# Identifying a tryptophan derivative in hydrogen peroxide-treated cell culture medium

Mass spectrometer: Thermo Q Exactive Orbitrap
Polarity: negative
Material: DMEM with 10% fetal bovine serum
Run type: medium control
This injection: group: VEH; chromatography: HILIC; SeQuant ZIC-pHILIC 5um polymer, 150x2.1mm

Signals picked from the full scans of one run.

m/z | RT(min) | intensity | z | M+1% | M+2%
238.9007 | 14.84 | 2.1e4 | - | - | -
97.0396 | 14.84 | 2.0e4 | - | - | -
224.9060 | 14.86 | 2.9e4 | - | - | -
172.0622 | 14.86 | 2.1e4 | - | - | -
91.0290 | 14.91 | 7.7e4 | - | - | -
163.0617 | 14.91 | 6.6e4 | - | - | -
175.0619 | 14.91 | 2.6e4 | - | - | -
138.0663 | 14.91 | 2.1e4 | - | - | -
151.0617 | 14.91 | 1.8e4 | - | - | -
150.0664 | 14.93 | 3.9e4 | - | - | -
108.0193 | 14.93 | 3.2e4 | - | - | -
174.9540 | 14.96 | 5.4e4 | - | - | -
88.0393 | 14.96 | 3.1e4 | - | - | -
94.9961 | 14.98 | 5.2e4 | - | - | -
208.9341 | 15.02 | 1.2e5 | - | - | -
336.8987 | 15.05 | 3.3e4 | 1 | 23 | -
139.0061 | 15.05 | 2.7e4 | - | - | -
286.9121 | 15.05 | 2.6e4 | - | - | -
174.9540 | 15.07 | 6.4e4 | - | - | -
210.9312 | 15.07 | 4.7e4 | - | - | -
174.9462 | 15.09 | 7.2e4 | - | - | -
158.9432 | 15.12 | 3.2e4 | - | - | -
152.9262 | 15.16 | 3.2e4 | - | - | -
136.9612 | 15.19 | 2.0e4 | - | - | -
154.9647 | 15.42 | 7.2e4 | - | - | -
91.0389 | 15.42 | 6.7e4 | - | - | -
307.0712 | 15.42 | 4.9e4 | 1 | 21 | -
258.9210 | 15.42 | 2.3e4 | - | - | -
191.0191 | 15.44 | 3.5e4 | - | - | -
304.0611 | 15.44 | 2.6e4 | - | - | -
94.9965 | 15.49 | 5.2e4 | - | - | -
94.9625 | 15.53 | 4.9e4 | - | - | -
136.9486 | 15.60 | 3.8e4 | - | - | -
176.9413 | 15.60 | 3.1e4 | - | - | -
132.8669 | 15.67 | 3.4e4 | - | - | -
94.9626 | 15.72 | 4.9e4 | - | - | -
145.0511 | 15.76 | 1.1e5 | - | - | -
92.0243 | 15.76 | 1.1e5 | - | - | -
163.0617 | 15.76 | 9.3e4 | 1 | 7 | -
122.0350 | 15.76 | 8.3e4 | - | - | -
131.0353 | 15.76 | 7.7e4 | - | - | -
136.0507 | 15.76 | 7.2e4 | - | - | -
133.0510 | 15.76 | 6.1e4 | - | - | -
121.0509 | 15.76 | 5.9e4 | - | - | -
107.0433 | 15.76 | 5.7e4 | 1 | 8 | -
108.0193 | 15.76 | 5.2e4 | - | - | -
134.0350 | 15.76 | 4.6e4 | - | - | -
159.0669 | 15.76 | 4.1e4 | - | - | -
149.0460 | 15.76 | 3.7e4 | - | - | -
118.0400 | 15.76 | 3.5e4 | - | - | -
147.0667 | 15.76 | 3.3e4 | - | - | -
90.0087 | 15.76 | 3.2e4 | - | - | -
171.0671 | 15.76 | 3.2e4 | - | - | -
121.0397 | 15.76 | 3.1e4 | - | - | -
177.0775 | 15.76 | 2.9e4 | - | - | -
107.0240 | 15.76 | 2.9e4 | - | - | -
172.0622 | 15.76 | 2.7e4 | - | - | -
202.0729 | 15.76 | 2.6e4 | - | - | -
160.0508 | 15.76 | 2.1e4 | - | - | -
198.0780 | 15.76 | 2.0e4 | - | - | -
116.0244 | 15.76 | 2.0e4 | - | - | -
91.0290 | 15.78 | 7.8e4 | - | - | -
186.0779 | 15.78 | 3.4e4 | - | - | -
189.0776 | 15.78 | 2.7e4 | - | - | -
195.0326 | 15.78 | 2.5e4 | - | - | -
391.0508 | 15.81 | 4.3e4 | - | - | -
157.0513 | 15.81 | 3.3e4 | - | - | -
216.9185 | 15.81 | 2.4e4 | - | - | -
582.0385 | 15.83 | 4.3e4 | 1 | 16 | -
175.0619 | 15.83 | 3.3e4 | - | - | -
190.0728 | 15.83 | 1.9e4 | - | - | -
92.0243 | 15.92 | 7.1e4 | 1 | 8 | -
237.8710 | 15.95 | 2.0e4 | - | - | -
240.8706 | 15.97 | 2.8e4 | - | - | -
134.8638 | 15.99 | 2.1e4 | - | - | -
94.9960 | 16.06 | 5.1e4 | - | - | -
114.9353 | 16.09 | 9.4e4 | - | - | -
118.9505 | 16.09 | 2.0e4 | - | - | -
91.0290 | 16.13 | 3.8e4 | - | - | -
93.0179 | 16.20 | 4.9e4 | - | - | -
94.9631 | 16.23 | 5.0e4 | - | - | -
174.9541 | 16.30 | 7.8e4 | - | - | -
192.9190 | 16.30 | 2.5e4 | - | - | -
232.9244 | 16.34 | 1.4e5 | - | - | -
233.9240 | 16.36 | 2.1e4 | - | - | -
174.9541 | 16.39 | 7.6e4 | - | - | -
310.9022 | 16.41 | 3.4e4 | - | - | -
194.9393 | 16.43 | 4.9e4 | - | - | -
83.0240 | 16.53 | 6.9e4 | - | - | -
93.0179 | 16.53 | 5.1e4 | - | - | -
114.9352 | 16.62 | 1.1e5 | - | - | -
194.9392 | 16.62 | 4.6e4 | - | - | -
93.0178 | 16.64 | 4.9e4 | - | - | -
195.9052 | 16.76 | 5.5e4 | - | - | -
94.9959 | 16.76 | 5.0e4 | - | - | -
83.0240 | 16.87 | 9.5e4 | - | - | -
209.0087 | 16.92 | 1.3e5 | 1 | 10 | -
91.0054 | 16.94 | 2.1e4 | - | - | -
194.9392 | 16.99 | 4.4e4 | - | - | -
93.0178 | 17.01 | 4.9e4 | - | - | -
276.9316 | 17.01 | 2.1e4 | - | - | -
94.9631 | 17.06 | 4.6e4 | - | - | -
133.0510 | 17.08 | 2.0e4 | - | - | -
91.0290 | 17.10 | 3.0e4 | - | - | -
272.8833 | 17.15 | 6.3e4 | - | - | -
94.9918 | 17.17 | 1.8e5 | - | - | -
107.0352 | 17.17 | 1.2e5 | - | - | -
132.0557 | 17.17 | 3.8e4 | - | - | -
122.0349 | 17.17 | 3.0e4 | - | - | -
145.0511 | 17.17 | 2.9e4 | - | - | -
163.0617 | 17.17 | 2.5e4 | - | - | -
136.0506 | 17.17 | 2.4e4 | - | - | -
148.0507 | 17.17 | 2.2e4 | - | - | -
131.0353 | 17.17 | 2.1e4 | - | - | -
93.0178 | 17.27 | 4.6e4 | - | - | -
131.0816 | 17.36 | 8.5e4 | 1 | 7 | -
117.9276 | 17.38 | 3.9e4 | - | - | -
114.9331 | 17.52 | 1.9e4 | - | - | -
194.9392 | 17.55 | 4.3e4 | - | - | -
94.9960 | 17.68 | 5.0e4 | - | - | -
75.9935 | 17.68 | 4.5e4 | - | - | -
132.9833 | 17.68 | 3.8e4 | - | - | -
83.0240 | 17.73 | 7.5e4 | - | - | -
93.0178 | 17.78 | 5.0e4 | - | - | -
134.8638 | 17.80 | 1.8e4 | - | - | -
194.9392 | 17.82 | 4.2e4 | - | - | -
98.9657 | 17.87 | 5.7e4 | - | - | -
174.9540 | 17.91 | 7.0e4 | - | - | -
93.0178 | 17.91 | 5.0e4 | - | - | -
194.9392 | 17.91 | 4.1e4 | - | - | -
94.9626 | 17.98 | 5.1e4 | - | - | -
91.0050 | 17.98 | 2.2e4 | - | - | -
117.9276 | 18.01 | 5.4e4 | - | - | -
192.9108 | 18.01 | 1.8e4 | - | - | -
272.8833 | 18.05 | 7.4e4 | - | - | -
188.9537 | 18.05 | 3.5e4 | - | - | -
195.9052 | 18.08 | 6.8e4 | 1 | 10 | -
194.9392 | 18.12 | 4.3e4 | - | - | -
94.9966 | 18.15 | 5.0e4 | - | - | -
94.9631 | 18.17 | 4.8e4 | - | - | -
94.9961 | 18.19 | 5.1e4 | - | - | -
174.9541 | 18.22 | 7.2e4 | - | - | -
194.9392 | 18.22 | 4.3e4 | - | - | -
91.0369 | 18.22 | 2.1e4 | - | - | -
107.0352 | 18.26 | 7.5e4 | - | - | -
132.0557 | 18.26 | 2.8e4 | - | - | -
91.0290 | 18.26 | 1.9e4 | - | - | -
172.9164 | 18.28 | 1.9e4 | - | - | -
174.9541 | 18.35 | 7.6e4 | - | - | -
134.9598 | 18.35 | 4.8e4 | - | - | -
114.9352 | 18.40 | 1.0e5 | - | - | -
114.9321 | 18.40 | 2.4e4 | - | - | -
172.9760 | 18.45 | 2.4e4 | - | - | -
91.0389 | 18.49 | 8.9e4 | - | - | -
94.9966 | 18.51 | 5.0e4 | - | - | -
152.9702 | 18.56 | 4.9e4 | - | - | -
194.9392 | 18.61 | 4.0e4 | - | - | -
93.0178 | 18.63 | 5.6e4 | - | - | -
150.9372 | 18.66 | 3.0e4 | - | - | -
188.9537 | 18.68 | 3.7e4 | - | - | -
148.9609 | 18.70 | 7.9e4 | - | - | -
194.9392 | 18.75 | 3.7e4 | - | - | -
91.0389 | 18.77 | 8.5e4 | - | - | -
94.9961 | 18.80 | 5.2e4 | - | - | -
172.9158 | 18.87 | 2.0e4 | - | - | -
173.9567 | 18.89 | 1.4e5 | 1 | 13 | -
285.0382 | 18.91 | 2.4e4 | - | - | -
91.0389 | 18.93 | 9.5e4 | - | - | -
174.9540 | 18.93 | 7.9e4 | - | - | -
313.1858 | 18.93 | 2.3e4 | - | - | -
185.0900 | 18.96 | 6.1e4 | - | - | -
319.0635 | 18.96 | 5.1e4 | - | - | -
203.0882 | 18.98 | 7.5e4 | 1 | 8 | 13
243.0811 | 18.98 | 2.5e4 | - | - | -
155.9460 | 18.98 | 2.3e4 | - | - | -
219.0659 | 19.00 | 4.7e4 | - | - | -
229.0803 | 19.00 | 2.3e4 | - | - | -
146.9650 | 19.02 | 3.6e4 | - | - | -
153.1115 | 19.05 | 1.9e5 | - | - | -
94.9625 | 19.14 | 4.8e4 | - | - | -
172.9161 | 19.14 | 2.2e4 | - | - | -
93.0178 | 19.16 | 5.6e4 | - | - | -
91.0054 | 19.16 | 2.3e4 | - | - | -
91.0290 | 19.23 | 5.4e4 | - | - | -
150.0663 | 19.23 | 3.2e4 | - | - | -
123.0553 | 19.23 | 3.0e4 | - | - | -
111.0553 | 19.23 | 2.1e4 | - | - | -
83.0240 | 19.25 | 1.4e5 | - | - | -
94.9965 | 19.32 | 5.2e4 | - | - | -
91.0290 | 19.34 | 4.5e4 | - | - | -
93.0178 | 19.43 | 5.5e4 | - | - | -
194.9392 | 19.46 | 3.7e4 | - | - | -
91.0389 | 19.50 | 9.7e4 | - | - | -
172.9159 | 19.57 | 2.2e4 | - | - | -
91.0290 | 19.60 | 5.7e4 | - | - | -
124.0506 | 19.60 | 3.4e4 | - | - | -
109.0396 | 19.62 | 1.6e5 | 1 | 5 | -
132.0557 | 19.62 | 7.9e4 | - | - | -
148.0507 | 19.62 | 5.5e4 | - | - | -
94.9960 | 19.62 | 4.8e4 | - | - | -
121.0509 | 19.62 | 3.9e4 | - | - | -
157.0512 | 19.62 | 3.1e4 | - | - | -
159.0669 | 19.62 | 2.9e4 | - | - | -
149.0460 | 19.62 | 2.8e4 | - | - | -
147.0667 | 19.62 | 2.6e4 | - | - | -
90.0087 | 19.62 | 2.6e4 | - | - | -
171.0668 | 19.62 | 2.4e4 | - | - | -
162.0664 | 19.62 | 2.1e4 | - | - | -
172.0621 | 19.62 | 1.9e4 | - | - | -
92.0243 | 19.64 | 9.1e4 | - | - | -
145.0510 | 19.64 | 9.0e4 | - | - | -
163.0617 | 19.64 | 7.8e4 | - | - | -
122.0349 | 19.64 | 7.2e4 | - | - | -
131.0353 | 19.64 | 6.6e4 | - | - | -
136.0506 | 19.64 | 6.0e4 | - | - | -
120.0557 | 19.64 | 4.2e4 | - | - | -
133.0510 | 19.64 | 4.1e4 | - | - | -
134.0350 | 19.64 | 3.8e4 | - | - | -
110.0349 | 19.64 | 3.5e4 | - | - | -
108.0192 | 19.64 | 3.5e4 | - | - | -
105.0447 | 19.64 | 3.3e4 | - | - | -
118.0400 | 19.64 | 3.1e4 | - | - | -
175.0619 | 19.64 | 3.1e4 | - | - | -
68.0130 | 19.64 | 2.9e4 | - | - | -
130.0400 | 19.64 | 2.8e4 | - | - | -
95.0239 | 19.64 | 2.7e4 | - | - | -
121.0397 | 19.64 | 2.7e4 | - | - | -
137.0347 | 19.64 | 2.5e4 | - | - | -
186.0779 | 19.64 | 2.4e4 | - | - | -
189.0776 | 19.64 | 2.2e4 | - | - | -
177.0775 | 19.64 | 2.2e4 | - | - | -
216.0887 | 19.64 | 1.9e4 | - | - | -
161.0462 | 19.64 | 1.9e4 | - | - | -
94.9964 | 19.76 | 5.0e4 | - | - | -
91.0366 | 19.76 | 2.3e4 | - | - | -
93.0178 | 19.87 | 5.8e4 | - | - | -
91.0290 | 19.92 | 5.1e4 | - | - | -
107.0433 | 19.94 | 3.5e4 | 1 | 14 | -
92.0243 | 19.96 | 8.7e4 | - | - | -
195.0857 | 19.96 | 8.4e4 | - | - | -
213.0840 | 19.96 | 2.3e4 | - | - | -
131.0815 | 19.99 | 1.4e5 | 1 | 5 | -
235.0786 | 19.99 | 2.4e4 | - | - | -
91.0055 | 19.99 | 2.3e4 | - | - | -
93.0178 | 20.01 | 5.3e4 | - | - | -
229.0616 | 20.03 | 2.4e4 | - | - | -
182.1086 | 20.05 | 3.2e4 | - | - | -
97.0396 | 20.05 | 2.2e4 | - | - | -
138.0924 | 20.08 | 6.3e4 | - | - | -
205.0941 | 20.10 | 5.3e4 | - | - | -
94.9960 | 20.12 | 5.1e4 | - | - | -
91.0389 | 20.14 | 9.7e4 | - | - | -
98.9657 | 20.16 | 5.7e4 | - | - | -
94.9625 | 20.16 | 4.7e4 | - | - | -
237.9501 | 20.16 | 1.9e4 | - | - | -
313.9311 | 20.18 | 9.2e4 | - | - | -
146.9650 | 20.18 | 3.1e4 | - | - | -
91.0050 | 20.23 | 2.4e4 | - | - | -
172.9161 | 20.25 | 1.9e4 | - | - | -
93.0178 | 20.38 | 6.0e4 | - | - | -
236.9529 | 20.41 | 2.6e4 | - | - | -
91.0366 | 20.43 | 2.4e4 | - | - | -
94.9625 | 20.50 | 4.5e4 | - | - | -
168.9479 | 20.50 | 3.1e4 | - | - | -
91.0389 | 20.52 | 1.0e5 | - | - | -
93.0178 | 20.61 | 5.8e4 | - | - | -
94.9960 | 20.61 | 5.1e4 | - | - | -
94.9965 | 20.73 | 5.0e4 | - | - | -
94.9630 | 20.82 | 4.7e4 | - | - | -
172.9160 | 20.82 | 2.0e4 | - | - | -
194.9392 | 20.84 | 3.6e4 | - | - | -
188.9537 | 20.94 | 3.8e4 | - | - | -
194.9392 | 20.96 | 3.5e4 | - | - | -
214.9332 | 20.96 | 2.2e4 | - | - | -
94.9967 | 20.98 | 4.2e4 | - | - | -
93.0178 | 21.00 | 5.9e4 | - | - | -
107.0352 | 21.03 | 9.8e4 | - | - | -
132.0557 | 21.03 | 3.5e4 | - | - | -
163.0617 | 21.03 | 3.1e4 | - | - | -
122.0349 | 21.03 | 3.0e4 | - | - | -
91.0290 | 21.03 | 2.8e4 | - | - | -
131.0353 | 21.03 | 2.7e4 | - | - | -
145.0510 | 21.03 | 2.7e4 | - | - | -
136.0506 | 21.03 | 2.5e4 | - | - | -
121.0509 | 21.03 | 2.0e4 | - | - | -
174.9540 | 21.07 | 5.4e4 | - | - | -
91.0365 | 21.10 | 2.4e4 | - | - | -
83.0240 | 21.12 | 7.8e4 | - | - | -
91.0389 | 21.14 | 1.0e5 | - | - | -
93.0178 | 21.26 | 5.8e4 | - | - | -
172.9161 | 21.26 | 1.9e4 | - | - | -
80.9641 | 21.45 | 7.8e4 | - | - | -
174.9541 | 21.49 | 5.6e4 | - | - | -
194.9392 | 21.56 | 3.1e4 | - | - | -
107.0352 | 21.61 | 1.0e5 | - | - | -
122.0349 | 21.61 | 3.6e4 | - | - | -
145.0511 | 21.61 | 3.2e4 | - | - | -
148.0507 | 21.61 | 3.2e4 | - | - | -
91.0290 | 21.61 | 3.1e4 | - | - | -
136.0507 | 21.61 | 3.0e4 | - | - | -
163.0617 | 21.61 | 2.8e4 | - | - | -
164.9386 | 21.61 | 1.9e4 | - | - | -
93.0178 | 21.67 | 6.1e4 | - | - | -
83.0240 | 21.70 | 1.0e5 | - | - | -
392.8637 | 21.72 | 1.9e4 | - | - | -
174.9541 | 21.77 | 5.8e4 | - | - | -
280.9056 | 21.77 | 2.3e4 | - | - | -
91.0290 | 21.84 | 2.4e4 | - | - | -
94.9961 | 21.88 | 5.0e4 | - | - | -
194.9392 | 21.88 | 3.4e4 | - | - | -
134.8637 | 21.93 | 1.9e4 | - | - | -
132.0557 | 21.95 | 3.3e4 | - | - | -
114.9352 | 22.04 | 9.9e4 | - | - | -
98.9657 | 22.07 | 5.0e4 | - | - | -
407.9022 | 22.07 | 2.9e4 | - | - | -
91.0289 | 22.16 | 2.1e4 | - | - | -
93.0178 | 22.18 | 5.6e4 | - | - | -
328.9252 | 22.21 | 8.6e4 | - | - | -
406.9027 | 22.23 | 1.3e5 | - | - | -
250.9476 | 22.23 | 8.8e4 | - | - | -
94.9632 | 22.25 | 4.2e4 | - | - | -
94.9625 | 22.37 | 4.7e4 | - | - | -
76.9902 | 22.46 | 5.2e4 | - | - | -
83.0240 | 22.51 | 7.7e4 | - | - | -
256.8904 | 22.88 | 2.3e4 | - | - | -
152.9826 | 22.88 | 1.9e4 | - | - | -
174.9540 | 22.90 | 4.1e4 | - | - | -
93.0178 | 23.04 | 6.4e4 | - | - | -
194.9392 | 23.04 | 3.2e4 | - | - | -
98.9657 | 23.06 | 5.6e4 | - | - | -
174.9540 | 23.06 | 4.5e4 | - | - | -
314.8858 | 23.06 | 3.3e4 | - | - | -
91.0289 | 23.08 | 2.6e4 | - | - | -
98.9657 | 23.20 | 4.4e4 | - | - | -
174.9540 | 23.29 | 3.9e4 | - | - | -
91.0050 | 23.34 | 2.4e4 | - | - | -
174.9540 | 23.36 | 3.7e4 | - | - | -
172.9695 | 23.41 | 1.7e5 | - | - | -
93.0178 | 23.41 | 6.7e4 | - | - | -
254.9190 | 23.41 | 4.3e4 | - | - | -
94.9967 | 23.41 | 4.2e4 | - | - | -
154.9589 | 23.43 | 5.4e4 | - | - | -
98.9657 | 23.45 | 4.6e4 | - | - | -
136.0506 | 23.48 | 3.1e4 | - | - | -
107.0352 | 23.50 | 1.1e5 | - | - | -
109.0396 | 23.50 | 9.5e4 | - | - | -
91.0290 | 23.50 | 3.6e4 | - | - | -
145.0511 | 23.50 | 3.5e4 | - | - | -
121.0509 | 23.50 | 2.6e4 | - | - | -
110.0349 | 23.50 | 2.0e4 | - | - | -
150.0663 | 23.50 | 1.9e4 | - | - | -
114.9352 | 23.52 | 9.1e4 | - | - | -
94.9629 | 23.55 | 4.5e4 | - | - | -
114.9352 | 23.61 | 9.0e4 | - | - | -
92.0243 | 23.61 | 6.3e4 | - | - | -
132.0557 | 23.61 | 4.2e4 | - | - | -
122.0349 | 23.61 | 4.2e4 | - | - | -
148.0507 | 23.61 | 3.1e4 | - | - | -
134.0349 | 23.61 | 2.4e4 | - | - | -
130.0400 | 23.61 | 2.0e4 | - | - | -
120.0556 | 23.61 | 1.9e4 | - | - | -
93.0178 | 23.64 | 5.9e4 | - | - | -
94.9961 | 23.68 | 4.7e4 | - | - | -
194.9516 | 23.68 | 4.2e4 | - | - | -
91.0369 | 23.68 | 2.5e4 | - | - | -
98.9657 | 23.71 | 4.7e4 | - | - | -
200.8976 | 23.73 | 2.5e4 | - | - | -
121.9393 | 23.75 | 2.3e4 | - | - | -
160.9091 | 23.80 | 7.0e4 | - | - | -
98.9656 | 23.80 | 4.3e4 | - | - | -
163.0616 | 23.85 | 3.8e4 | - | - | -
131.0352 | 23.85 | 2.8e4 | - | - | -
91.0363 | 23.85 | 2.3e4 | - | - | -
83.0240 | 23.87 | 9.6e4 | - | - | -
118.0079 | 23.92 | 6.3e4 | - | - | -
203.8338 | 23.92 | 2.0e4 | - | - | -
132.8668 | 23.94 | 3.4e4 | - | - | -
98.9657 | 23.96 | 5.2e4 | - | - | -
116.9585 | 24.08 | 5.8e4 | - | - | -
160.9485 | 24.15 | 2.6e4 | - | - | -
91.0369 | 24.15 | 2.5e4 | - | - | -
300.8943 | 24.19 | 2.4e4 | - | - | -
114.9367 | 24.21 | 2.9e4 | - | - | -
247.9118 | 24.21 | 2.6e4 | - | - | -
105.9348 | 24.26 | 1.7e5 | - | - | -
98.9657 | 24.26 | 5.4e4 | - | - | -
94.9966 | 24.26 | 4.1e4 | - | - | -
91.0389 | 24.28 | 1.9e5 | - | - | -
118.9410 | 24.28 | 1.7e5 | - | - | -
182.9304 | 24.28 | 2.3e4 | - | - | -
178.9747 | 24.31 | 5.2e4 | - | - | -
160.9637 | 24.31 | 5.0e4 | - | - | -
107.0351 | 24.31 | 3.3e4 | - | - | -
114.9006 | 24.31 | 2.2e4 | - | - | -
91.0289 | 24.31 | 1.9e4 | - | - | -
125.8992 | 24.34 | 9.4e4 | - | - | -
107.9330 | 24.34 | 7.5e4 | - | - | -
94.9626 | 24.34 | 4.6e4 | - | - | -
142.9621 | 24.34 | 3.3e4 | - | - | -
126.9038 | 24.34 | 2.1e4 | - | - | -
